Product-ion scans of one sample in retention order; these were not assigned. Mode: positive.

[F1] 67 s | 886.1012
127.0522	0.083
138.0540	0.064
149.0298	0.061
204.0893	0.128
231.0992	0.063
265.0782	1.000
266.0833	0.182
423.1579	0.067
550.2927	0.064
643.9866	0.122
644.0247	0.231
669.6998	0.073
722.2393	0.060
752.3318	0.059

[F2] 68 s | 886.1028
204.0981	0.065
214.0696	0.073
265.0791	1.000
266.0753	0.109
267.0774	0.245
332.9092	0.067
378.2140	0.067
430.1682	0.065
441.0205	0.082
626.3533	0.083
641.1465	0.079
644.0038	0.253
645.0000	0.086
801.8066	0.099

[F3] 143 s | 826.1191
138.0635	0.082
167.0324	0.071
168.0623	0.084
186.0782	0.110
188.0719	0.620
189.0767	0.130
204.0881	0.147
205.0980	0.255
232.0846	0.057
292.0929	0.057
366.1367	0.105
622.0261	1.000
622.9857	0.077
623.0272	0.128

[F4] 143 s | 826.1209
138.0497	0.067
145.0491	0.048
188.0699	0.716
189.0733	0.108
204.0862	0.281
205.0957	0.427
206.0928	0.046
274.0663	0.044
274.0876	0.059
336.0327	0.059
366.1413	0.063
621.9504	0.052
622.0270	1.000
623.0237	0.113

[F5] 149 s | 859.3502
163.0604	0.439
168.0644	0.191
173.0926	0.159
204.0861	1.000
274.0941	0.143
274.1392	0.089
325.1122	0.155
366.1425	0.417
367.1422	0.095
501.2699	0.109
528.1871	0.168
532.2629	0.105
704.3443	0.439
705.3489	0.225

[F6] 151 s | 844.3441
163.0607	0.485
173.0955	0.241
204.0878	1.000
205.0893	0.090
325.1112	0.163
366.1338	0.507
367.1486	0.144
528.1946	0.163
532.2605	0.150
535.2473	0.076
535.7529	0.088
704.3492	0.461
705.3569	0.262
706.3449	0.084

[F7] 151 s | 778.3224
138.0529	0.091
163.0616	0.471
168.0665	0.126
173.0908	0.305
186.0801	0.121
204.0872	1.000
205.0946	0.120
274.1435	0.120
366.1381	0.185
367.1415	0.095
501.2638	0.077
532.2626	0.144
704.3405	0.390
705.3411	0.174

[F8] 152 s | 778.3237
145.0496	0.094
163.0601	0.394
168.0661	0.153
173.0929	0.346
186.0759	0.089
204.0866	1.000
205.0905	0.094
274.1429	0.081
366.1394	0.222
431.2170	0.080
501.2639	0.111
532.2573	0.145
704.3445	0.387
705.3447	0.138

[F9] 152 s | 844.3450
138.0530	0.091
145.0491	0.151
163.0601	0.307
168.0688	0.180
173.0934	0.198
186.0746	0.079
204.0868	1.000
274.1490	0.088
325.1121	0.134
366.1365	0.261
528.1977	0.123
690.2486	0.080
704.3451	0.469
705.3437	0.093

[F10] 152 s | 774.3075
138.0539	0.136
145.0488	0.170
163.0602	0.306
168.0637	0.105
173.0916	0.398
186.0752	0.078
204.0874	1.000
205.0881	0.086
274.1391	0.098
366.1413	0.261
501.2676	0.124
532.2780	0.113
704.3462	0.268
705.3538	0.075

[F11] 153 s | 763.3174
138.0540	0.071
145.0508	0.075
163.0608	0.262
168.0657	0.073
173.0926	0.240
186.0747	0.064
204.0862	1.000
274.1386	0.085
366.1379	0.171
431.2081	0.075
501.2662	0.112
532.2570	0.119
704.3423	0.373
705.3504	0.125

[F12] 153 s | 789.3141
85.0310	0.122
138.0533	0.103
145.0512	0.265
163.0594	0.450
173.0961	0.426
174.0961	0.089
186.0719	0.164
204.0867	1.000
205.0872	0.130
274.1455	0.182
366.1365	0.279
367.1360	0.115
726.3286	0.142
727.3232	0.122

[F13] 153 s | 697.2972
138.0570	0.173
163.0598	0.215
168.0620	0.233
173.0942	0.269
186.0756	0.243
190.0581	0.119
204.0871	1.000
208.0633	0.116
270.0748	0.122
299.0714	0.137
316.0838	0.113
324.1353	0.140
353.1063	0.128
366.1381	0.213

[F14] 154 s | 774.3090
126.0586	0.064
127.0404	0.060
138.0574	0.123
145.0502	0.107
163.0603	0.162
168.0650	0.077
173.0919	0.344
186.0714	0.072
204.0874	1.000
205.0902	0.057
228.1370	0.074
366.1418	0.084
501.2676	0.064
704.3429	0.407

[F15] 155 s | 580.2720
112.0445	0.072
129.0705	0.063
130.1017	0.084
152.1376	0.067
181.0975	0.080
209.0941	0.119
213.1245	1.000
214.1231	0.166
219.1184	0.062
240.0989	0.247
242.1158	0.077
340.1728	0.074
351.1245	0.068
465.1779	0.089

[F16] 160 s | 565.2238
127.0409	0.040
130.0854	0.047
134.0972	1.000
135.0986	0.064
151.1220	0.041
195.1129	0.098
197.1287	0.275
223.1091	0.103
227.0693	0.051
237.1231	0.040
299.1174	0.039
305.1488	0.048
349.1395	0.109
385.1602	0.152

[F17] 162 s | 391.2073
100.0782	0.112
110.0671	0.120
116.0716	0.155
120.0819	0.204
136.0751	0.107
146.0631	0.103
150.0931	0.199
158.0574	0.110
164.1095	0.140
170.0832	0.120
194.1181	0.186
212.1254	0.210
230.1384	1.000
289.1110	0.122

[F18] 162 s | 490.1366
84.0449	0.055
100.0765	0.065
105.0754	0.055
116.0704	0.048
133.0638	0.170
144.0665	0.064
157.0676	0.048
161.0598	1.000
162.0599	0.053
185.0553	0.054
193.0883	0.205
194.0912	0.062
215.1138	0.042
300.0974	0.048

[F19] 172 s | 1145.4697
186.0806	0.163
204.0874	0.105
348.1509	0.126
366.1608	0.125
497.1677	0.104
497.2564	1.000
498.2123	0.089
498.2623	0.467
499.2575	0.098
659.3207	0.358
821.3901	0.290
822.3701	0.105
983.4312	0.111
1145.4795	0.147

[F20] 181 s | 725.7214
86.0628	0.049
100.0769	0.336
100.1096	0.166
118.0866	0.171
127.0370	0.070
144.1012	1.000
209.1319	0.050
209.1782	0.056
228.1283	0.049
285.1358	0.050
298.1250	0.049
310.1800	0.066
339.1025	0.056
482.1769	0.047

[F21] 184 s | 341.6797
86.0970	0.096
110.0721	1.000
126.0535	0.107
166.0524	0.098
221.1006	0.104
249.0997	0.095
252.1054	0.098
261.0996	0.085
267.1087	0.114
270.1193	0.079
288.1035	0.073
306.1176	0.152
307.1202	0.101
324.1296	0.261

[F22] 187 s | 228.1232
115.0552	0.301
116.0557	0.059
118.0507	0.028
118.0688	0.035
129.0672	0.030
132.0807	0.028
141.0459	0.029
142.0649	0.088
154.0703	0.033
167.0702	0.042
168.0662	0.091
182.0822	0.084
183.0934	1.000
184.0942	0.108

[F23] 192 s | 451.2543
86.0938	0.322
102.0556	0.165
129.1018	0.162
147.1104	0.287
157.1331	1.000
158.1348	0.170
185.1270	0.410
240.0966	0.443
243.1344	0.189
258.1432	0.235
276.1581	0.228
311.1353	0.454
389.2418	0.223
424.2166	0.228

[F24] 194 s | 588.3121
106.0297	0.125
109.0281	0.096
110.0707	0.101
166.0618	0.500
192.0654	0.098
213.1231	1.000
214.1293	0.126
249.1357	0.134
251.1409	0.103
268.0788	0.204
279.1447	0.299
310.1750	0.946
311.1777	0.245
376.1966	0.109

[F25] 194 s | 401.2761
86.0960	0.666
93.0665	0.136
100.0753	0.364
167.1555	0.633
168.1377	0.406
185.1656	0.127
189.1250	0.145
195.1488	0.502
199.0912	0.118
199.1819	0.367
211.1485	0.121
213.1584	1.000
227.1814	0.115
268.1127	0.109

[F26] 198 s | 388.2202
110.0713	0.089
119.0502	0.140
147.0455	0.112
175.0376	0.305
176.0412	0.093
185.1294	0.097
189.1283	0.113
195.0929	0.218
199.1091	0.093
207.0650	1.000
208.0668	0.179
223.0974	0.081
228.0617	0.297
249.1210	0.076

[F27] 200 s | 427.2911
97.1034	0.035
104.1080	0.183
116.0704	0.037
124.9995	0.055
177.0538	0.035
184.0732	1.000
185.0797	0.051
185.1660	0.061
187.0813	0.033
213.1256	0.033
215.1396	0.379
216.1399	0.038
245.1422	0.054
410.1917	0.037

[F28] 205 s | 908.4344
229.1172	0.075
246.1448	0.204
286.1044	0.055
304.1162	0.053
385.1658	0.081
389.1833	0.157
403.1807	0.086
489.2281	0.044
493.2716	0.099
506.2606	1.000
507.2621	0.287
508.2640	0.066
791.3521	0.043
908.4399	0.155

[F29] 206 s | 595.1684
87.0538	0.117
110.0710	0.329
145.0271	0.134
156.0771	0.593
167.0679	0.205
177.0538	1.000
229.0774	0.117
265.1555	0.121
353.0614	0.112
355.0778	0.127
409.0940	0.105
417.1539	0.094
421.0919	0.138
439.1093	0.231

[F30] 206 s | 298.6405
93.0468	0.092
110.0718	0.986
119.0514	0.068
136.0527	0.109
145.0280	0.473
146.0333	0.112
151.0717	0.083
156.0776	0.171
166.0613	0.123
177.0544	1.000
178.0585	0.136
178.1361	0.080
216.1178	0.081
223.1527	0.095

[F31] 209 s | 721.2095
156.0786	0.084
162.0577	1.000
163.0600	0.170
169.0969	0.079
190.0491	0.995
191.0510	0.317
195.0945	0.089
208.0605	0.829
209.0723	0.103
316.0819	0.296
334.0887	0.277
352.0907	0.109
478.1366	0.101
493.2803	0.146

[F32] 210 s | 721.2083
162.0559	0.599
163.0595	0.102
172.0343	0.073
177.0577	0.134
190.0499	1.000
191.0505	0.147
197.1286	0.076
208.0614	0.502
209.0627	0.079
316.0795	0.104
317.1673	0.090
334.0951	0.178
352.1012	0.142
494.2831	0.085

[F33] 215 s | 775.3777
186.1244	0.901
187.1210	0.066
214.1192	1.000
215.1205	0.174
218.1478	0.071
243.1357	0.131
299.2091	0.069
305.1828	0.108
327.2018	0.466
328.2033	0.096
420.2094	0.184
456.2447	0.238
519.2719	0.065
775.3885	0.098

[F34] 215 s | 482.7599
142.1194	0.099
145.0285	0.163
175.1188	0.230
177.0544	0.740
178.0574	0.193
187.1434	1.000
215.1397	0.633
216.1395	0.097
220.0954	0.542
237.1213	0.095
308.1976	0.771
309.2020	0.103
322.2125	0.302
425.2198	0.215

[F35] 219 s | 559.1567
109.0293	0.025
116.0468	0.023
127.0390	0.026
162.0554	1.000
163.0581	0.175
177.0530	0.053
190.0506	0.316
191.0528	0.029
208.0594	0.233
262.0687	0.033
269.1513	0.047
270.0696	0.025
279.1344	0.030
297.1425	0.057

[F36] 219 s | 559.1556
146.0604	0.038
162.0549	1.000
163.0581	0.112
177.0503	0.029
190.0488	0.354
191.0537	0.071
197.1241	0.028
208.0608	0.172
221.1267	0.038
229.1580	0.042
251.1332	0.028
265.1529	0.030
269.1539	0.043
297.1538	0.029

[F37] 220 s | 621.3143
116.0682	0.136
177.0573	0.117
263.1355	0.215
295.1659	0.150
351.9560	0.106
393.9707	0.209
413.9806	0.112
415.9731	0.128
455.9862	0.206
475.9933	0.147
477.9901	0.404
540.0103	1.000
541.0113	0.166
558.0233	0.250

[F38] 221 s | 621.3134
177.0549	0.117
222.1011	0.142
263.1369	0.270
265.1496	0.088
295.1646	0.279
393.9698	0.155
413.9779	0.095
415.9709	0.111
455.9864	0.145
475.9971	0.221
477.9881	0.416
540.0029	1.000
541.0125	0.173
558.0188	0.250

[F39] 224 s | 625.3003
120.0811	0.078
187.1069	0.130
222.0959	0.049
268.0778	0.043
274.1179	0.047
393.9650	0.038
413.9862	0.043
455.9776	0.044
477.9910	0.075
540.0093	0.141
541.0035	0.057
558.0178	0.060
622.0284	1.000
623.0322	0.338

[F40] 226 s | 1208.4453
207.0384	0.060
274.1828	0.051
311.1725	0.062
318.1060	0.045
352.1063	0.064
438.2382	1.000
439.2461	0.213
440.2387	0.058
504.2370	0.046
549.2861	0.058
585.2878	0.060
589.1743	0.049
639.3315	0.117
661.3029	0.069

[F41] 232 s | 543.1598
128.0469	0.065
136.0794	0.042
139.1120	0.055
146.0600	1.000
147.0473	0.101
162.0551	0.208
174.0556	0.350
190.0513	0.101
192.0661	0.127
204.0979	0.052
208.0615	0.101
213.1230	0.093
246.0782	0.069
540.3249	0.043

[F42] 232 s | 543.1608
112.1159	0.027
120.0789	0.076
146.0601	1.000
147.0455	0.056
147.0659	0.110
149.0544	0.026
159.1196	0.042
162.0559	0.111
174.0565	0.148
177.0585	0.061
190.0546	0.031
191.0705	0.031
192.0662	0.109
376.2460	0.030

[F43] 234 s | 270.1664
112.1124	0.313
113.0693	0.058
113.1185	0.054
119.0501	0.178
135.0408	0.054
147.0444	1.000
148.0493	0.087
150.0674	0.141
155.1166	0.236
160.0563	0.050
163.0748	0.173
191.0683	0.413
192.0730	0.095
248.1273	0.096

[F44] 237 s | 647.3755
116.0741	0.255
130.0483	0.140
165.0892	0.121
177.0548	0.294
217.1683	0.129
229.1550	0.122
245.1657	0.544
246.1696	0.108
247.1255	0.131
261.1574	0.114
263.1407	0.179
273.1598	1.000
274.1644	0.159
386.2463	0.116

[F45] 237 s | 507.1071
120.0818	0.132
153.0258	0.070
159.1153	0.068
162.0575	0.109
175.0389	0.083
177.0566	0.148
199.1083	0.062
213.1232	0.075
213.1650	0.065
215.1426	0.090
228.0465	1.000
229.0478	0.213
256.0388	0.118
331.0765	0.105

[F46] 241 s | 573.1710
116.0721	0.063
119.0481	0.056
147.0466	0.077
162.0549	1.000
175.0394	0.176
177.0531	0.084
190.0492	0.319
191.0575	0.077
207.0653	0.542
208.0638	0.132
222.0812	0.130
265.1586	0.052
312.1973	0.053
316.0909	0.047

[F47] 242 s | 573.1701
109.0309	0.060
119.0504	0.055
147.0421	0.052
162.0546	1.000
163.0598	0.176
167.1082	0.063
175.0393	0.239
177.0537	0.113
190.0482	0.305
191.0530	0.083
207.0651	0.433
208.0602	0.189
222.0763	0.144
234.0748	0.056

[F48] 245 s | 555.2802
116.0705	0.102
120.0787	0.092
130.0342	0.042
136.0399	1.000
137.0442	0.104
144.0346	0.047
147.0422	0.065
221.1288	0.125
249.1289	0.052
261.1571	0.044
265.1539	0.250
266.1569	0.069
511.2551	0.101
555.2787	0.091

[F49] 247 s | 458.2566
86.0952	0.099
145.0287	0.092
177.0246	0.069
177.0548	1.000
178.0583	0.124
185.1601	0.128
186.1653	0.082
187.1111	0.115
193.0462	0.093
213.1616	0.112
227.1734	0.102
245.1774	0.093
265.1542	0.077
281.1522	0.080

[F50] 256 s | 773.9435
126.0256	0.079
207.0643	0.104
229.1489	0.052
295.2270	0.071
337.2455	0.049
433.2153	0.048
462.2676	0.218
463.2657	0.052
480.1979	0.071
480.2798	1.000
481.2812	0.316
482.2959	0.133
498.2891	0.319
516.3004	0.292

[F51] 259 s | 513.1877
126.0217	0.094
144.0833	0.034
145.0285	0.206
146.0313	0.043
177.0550	1.000
178.0585	0.142
185.1302	0.037
208.0623	0.034
213.1657	0.039
227.1427	0.037
229.1613	0.032
319.2381	0.040
337.2510	0.061
462.2625	0.073

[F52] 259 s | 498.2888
104.1077	0.049
125.0005	0.054
126.0231	0.185
145.1036	0.085
159.1193	0.055
177.0545	0.057
184.0728	1.000
185.0838	0.091
197.1347	0.067
199.1509	0.071
209.1321	0.067
227.1390	0.118
337.2638	0.112
462.2733	0.103

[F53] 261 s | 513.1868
119.0866	0.061
126.0223	0.157
145.0303	0.429
159.1183	0.099
171.1177	0.080
177.0550	1.000
178.0580	0.169
208.0624	0.113
209.1340	0.079
227.1455	0.061
227.1825	0.064
319.2361	0.090
337.2522	0.107
462.2715	0.113

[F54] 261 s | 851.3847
147.0434	0.075
177.0546	1.000
178.0578	0.078
235.1426	0.320
236.1449	0.054
248.1283	0.036
265.1545	0.669
266.1595	0.086
291.1320	0.056
292.1365	0.025
411.1914	0.340
412.1924	0.093
441.2018	0.400
442.2030	0.156

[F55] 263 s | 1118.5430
207.0684	0.058
265.1444	0.139
291.1289	0.058
298.0735	0.067
316.0782	0.098
317.1158	0.056
334.1036	0.077
336.1041	0.088
352.1034	0.155
369.1194	0.071
441.2008	1.000
442.2040	0.174
496.2712	0.066
1116.4210	0.062

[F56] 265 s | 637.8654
175.1166	0.115
177.0502	0.110
199.1468	0.255
199.1797	0.727
200.1860	0.153
207.0636	0.157
213.1580	0.126
227.1750	1.000
228.1821	0.239
263.1355	0.172
326.2442	0.751
362.2083	0.111
397.3209	0.135
425.3163	0.189

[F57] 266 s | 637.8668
86.0965	0.080
171.1485	0.137
199.1408	0.133
199.1801	0.647
200.1855	0.103
213.1229	0.100
227.1750	1.000
228.1785	0.136
263.1387	0.071
326.2421	0.534
327.2439	0.150
425.3127	0.138
489.3089	0.099
588.3641	0.096

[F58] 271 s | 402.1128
86.0938	0.065
159.1151	0.092
163.0716	0.079
173.1276	0.056
177.0504	0.054
182.0601	0.079
194.0589	0.134
197.0871	0.067
200.0430	0.060
207.0650	0.058
228.0481	1.000
229.0465	0.149
254.1359	0.056
256.0445	0.072

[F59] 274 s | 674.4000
147.1153	0.102
185.1276	0.141
187.1452	1.000
188.1471	0.170
207.0665	0.162
215.1389	0.711
216.1413	0.135
246.1838	0.091
286.1743	0.374
359.2650	0.098
371.2604	0.114
399.2624	0.119
462.2708	0.263
506.3353	0.124

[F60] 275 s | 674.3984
147.1127	0.107
165.0903	0.111
187.1456	1.000
188.1494	0.183
207.0603	0.083
215.1401	0.533
286.1810	0.394
287.1743	0.076
293.1295	0.077
367.2471	0.086
399.2657	0.096
444.3222	0.067
462.2600	0.107
672.3673	0.077

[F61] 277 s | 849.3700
147.0441	0.356
177.0551	1.000
207.0655	0.131
323.0940	0.375
411.1942	0.242
437.1663	0.110
439.1839	0.857
440.1917	0.161
557.2225	0.125
585.2222	0.471
586.2281	0.134
615.2339	0.501
616.2345	0.232
849.3689	0.130

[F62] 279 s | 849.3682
147.0455	0.291
177.0534	1.000
308.2224	0.108
323.0950	0.443
326.2332	0.250
411.1889	0.156
413.2757	0.156
414.2811	0.142
439.1874	0.852
440.1831	0.168
585.2267	0.469
586.2208	0.124
615.2260	0.312
616.2372	0.113

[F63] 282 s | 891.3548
177.0539	1.000
178.0572	0.115
181.0483	0.141
207.0637	0.181
235.0927	0.125
291.1342	0.508
292.1351	0.117
381.1354	0.137
387.1373	0.189
415.1380	0.202
439.1794	0.137
579.1856	0.154
609.1924	0.097
697.2873	0.099

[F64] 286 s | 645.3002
147.0443	0.253
177.0556	1.000
181.0506	0.154
191.0686	0.193
204.1006	0.187
234.1122	0.415
275.1732	0.132
305.1862	0.152
322.2119	0.302
395.2932	0.143
468.2493	0.218
469.2569	0.130
498.2592	0.452
499.2593	0.145

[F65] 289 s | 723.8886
101.0714	0.095
147.0437	0.059
207.0689	0.116
217.1169	1.000
218.1216	0.080
228.1328	0.144
249.1439	0.072
289.1822	0.080
315.0506	0.061
333.1105	0.083
341.2211	0.186
385.1737	0.059
462.2709	0.059
517.2084	0.086

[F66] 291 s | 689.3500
86.0978	0.079
116.0741	0.104
126.0195	0.238
146.0598	0.370
174.0570	0.277
184.0737	0.194
192.0651	1.000
263.1318	0.090
337.2458	0.100
355.2686	0.102
428.2606	0.078
462.2682	0.128
480.2774	0.179
481.2806	0.122

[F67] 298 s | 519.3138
109.0694	0.099
119.0886	0.095
120.0818	0.202
121.0990	0.094
126.0226	0.088
135.0824	0.090
147.0816	0.125
148.0038	0.159
170.0992	0.110
177.0510	0.106
235.1438	0.120
447.2905	1.000
448.2965	0.195
519.3160	0.990

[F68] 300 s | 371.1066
91.0580	0.057
107.0499	0.073
119.0878	0.056
147.0070	0.051
147.1149	0.052
150.1235	0.057
159.0269	0.107
182.0591	0.141
185.1484	0.050
194.0572	0.159
201.0528	0.057
228.0468	1.000
229.0459	0.139
230.0445	0.190

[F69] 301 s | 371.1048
95.0764	0.032
131.0883	0.063
135.1125	0.034
159.0239	0.043
166.0589	0.035
182.0610	0.041
183.0714	0.036
194.0571	0.165
195.0666	0.042
198.1897	0.050
207.0713	0.058
228.0480	1.000
229.0528	0.097
230.0424	0.087

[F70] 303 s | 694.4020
86.0966	0.068
120.0820	0.113
174.0559	0.072
177.0524	0.069
215.1380	1.000
216.1475	0.078
223.1039	0.068
276.1334	0.084
279.1260	0.081
302.1740	0.395
389.2213	0.078
404.2178	0.090
520.2613	0.081
681.7800	0.069

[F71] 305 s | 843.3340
177.0534	1.000
178.0572	0.126
209.0791	0.088
213.0478	0.082
263.1433	0.181
265.1526	0.169
291.1396	0.160
321.0963	0.098
335.0927	0.231
353.0646	0.137
353.1020	0.206
367.1167	0.321
377.2803	0.079
409.1765	0.081

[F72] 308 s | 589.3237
135.1129	0.072
144.0839	0.070
177.0578	0.108
199.1541	0.101
205.1178	0.095
218.1532	0.142
220.0962	1.000
221.1024	0.101
222.0566	0.073
229.1533	0.119
267.1707	0.075
289.1576	0.101
325.1044	0.072
339.2518	0.067

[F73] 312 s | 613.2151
137.1399	0.057
145.0292	0.202
173.1378	0.077
177.0544	1.000
178.0583	0.146
223.1681	0.062
341.1862	0.091
398.3145	0.055
415.3156	0.057
416.3240	0.082
420.1430	0.170
434.3328	0.055
437.1652	0.136
438.1645	0.091

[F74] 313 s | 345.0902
107.0745	0.062
129.0729	0.090
157.0670	0.064
159.0255	0.116
167.0757	0.084
175.1171	0.082
182.0626	0.133
184.0745	0.071
194.0542	0.172
195.0676	0.083
228.0487	1.000
229.0469	0.109
230.0449	0.091
253.0557	0.070

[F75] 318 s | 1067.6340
187.1067	0.047
207.0620	0.058
245.0834	0.056
361.2773	0.113
362.2854	0.123
365.3129	0.098
379.2935	1.000
380.2977	0.278
381.2977	0.089
383.3529	0.043
408.1039	0.047
517.2992	0.047
555.2771	0.043
659.3294	0.046

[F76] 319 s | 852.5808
136.0777	0.028
177.0530	0.025
229.1537	0.039
246.1506	0.027
359.2379	0.048
361.2843	0.584
362.2888	0.112
363.2909	0.046
365.3124	0.084
379.2939	1.000
380.2993	0.220
381.3017	0.042
383.3301	0.042
496.2806	0.031

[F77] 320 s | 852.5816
120.0767	0.082
177.0562	0.126
178.0539	0.063
246.1512	0.105
273.1931	0.067
359.2288	0.114
361.2878	0.787
362.2889	0.300
379.2955	1.000
380.3033	0.345
381.2987	0.091
496.2286	0.077
496.2780	0.116
497.2825	0.078

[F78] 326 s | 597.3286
210.0910	0.507
211.0964	0.137
228.1040	0.086
232.1702	0.081
238.0873	1.000
239.0869	0.158
240.0869	0.052
256.0986	0.222
257.0971	0.068
295.1878	0.056
323.1741	0.281
324.1837	0.088
345.2486	0.059
351.1716	0.172

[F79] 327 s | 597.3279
135.1141	0.062
197.0842	0.112
199.1509	0.047
210.0934	0.274
211.0930	0.083
228.1072	0.044
232.1677	0.066
238.0875	1.000
239.0904	0.094
256.0972	0.062
323.1705	0.266
324.1772	0.078
350.2031	0.051
351.1663	0.061

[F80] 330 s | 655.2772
109.1003	0.043
148.0030	0.080
149.1294	0.043
165.0915	0.127
174.0556	0.044
183.0981	0.046
348.2904	0.045
363.3113	0.040
411.3365	0.039
479.2850	0.048
481.7267	0.040
597.2659	0.040
653.3138	0.046
655.2747	1.000

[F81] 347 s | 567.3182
86.0983	0.055
109.1044	0.050
116.0713	0.120
150.0943	0.038
151.0763	0.308
191.1070	0.070
198.0921	0.742
199.0962	0.084
226.0866	1.000
227.0896	0.177
229.1566	0.072
283.1830	0.055
311.1772	0.093
339.1679	0.094

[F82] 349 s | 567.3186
101.0239	0.048
116.0704	0.157
151.0748	0.062
167.0735	0.050
179.0965	0.041
191.1064	0.093
198.0917	0.623
199.0925	0.116
226.0855	1.000
227.0904	0.212
228.0971	0.036
339.1731	0.049
340.1792	0.043
416.1256	0.037

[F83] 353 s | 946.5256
229.1563	0.369
263.1393	1.000
264.1414	0.238
287.1741	0.241
315.1717	0.438
412.2216	0.414
462.2351	0.807
525.3057	0.274
541.3384	0.266
569.3362	0.281
577.3019	0.525
578.2993	0.251
716.4016	0.353
831.4683	0.299

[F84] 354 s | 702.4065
116.0711	0.075
229.1516	0.115
287.1748	0.136
288.1841	0.046
309.1171	0.036
333.1441	0.067
333.1800	1.000
334.1854	0.101
335.1888	0.053
409.2685	0.044
428.2536	0.034
446.2623	0.064
474.2588	0.075
644.0101	0.046

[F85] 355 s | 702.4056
116.0692	0.034
158.1192	0.043
199.1851	0.032
229.1517	0.064
243.1464	0.037
287.1769	0.117
288.1799	0.027
297.1687	0.028
333.1800	1.000
334.1858	0.210
335.1878	0.058
361.1754	0.030
446.2609	0.042
474.2571	0.047

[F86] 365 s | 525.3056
95.0839	0.052
123.0450	0.039
139.0607	0.037
184.0749	1.000
185.0755	0.101
225.1234	0.039
235.0894	0.040
269.1635	0.182
270.1747	0.048
271.1705	0.040
291.1587	0.058
293.1917	0.036
297.1585	0.116
347.3120	0.034

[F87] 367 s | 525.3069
123.1177	0.043
133.0961	0.066
156.0821	0.042
158.1069	0.044
184.0764	1.000
185.0817	0.180
186.0857	0.059
251.1270	0.041
269.1611	0.395
270.1712	0.079
275.1954	0.041
297.1563	0.054
299.1728	0.040
313.1429	0.048

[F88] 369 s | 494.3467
85.0304	0.255
86.0988	0.077
123.0446	1.000
129.0740	0.067
137.0598	0.144
144.0990	0.115
163.0759	0.061
184.0729	0.496
185.0775	0.081
305.2452	0.142
333.2447	0.535
334.2465	0.185
435.2763	0.101
494.3453	0.322

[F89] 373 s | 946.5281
229.1555	0.520
263.1381	1.000
315.1695	0.494
412.2212	0.500
428.2557	0.442
462.2427	0.690
463.2421	0.405
525.3095	0.488
541.3349	0.422
569.3309	0.804
577.3016	0.695
716.3975	0.522
717.4072	0.346
831.4626	0.583

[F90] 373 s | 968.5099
207.0600	0.061
375.1525	0.053
400.2833	0.059
401.2980	0.060
443.3686	0.072
649.7036	0.049
766.1938	0.052
925.4893	0.103
968.5000	1.000

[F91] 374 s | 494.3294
86.0956	0.053
104.1050	0.143
120.0803	0.023
124.9999	0.111
166.0601	0.033
184.0738	1.000
185.0756	0.060
186.0760	0.033
219.1486	0.041
247.1473	0.026
258.1086	0.031
311.2596	0.035
333.2368	0.036
494.3270	0.052

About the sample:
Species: Mus musculus
Instrument: maXis
Preparation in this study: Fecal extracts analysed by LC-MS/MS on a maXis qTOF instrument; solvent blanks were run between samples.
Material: feces
Treatment: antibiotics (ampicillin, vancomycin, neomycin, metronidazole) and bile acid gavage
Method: maXis qTOF, LC-MS/MS
Project: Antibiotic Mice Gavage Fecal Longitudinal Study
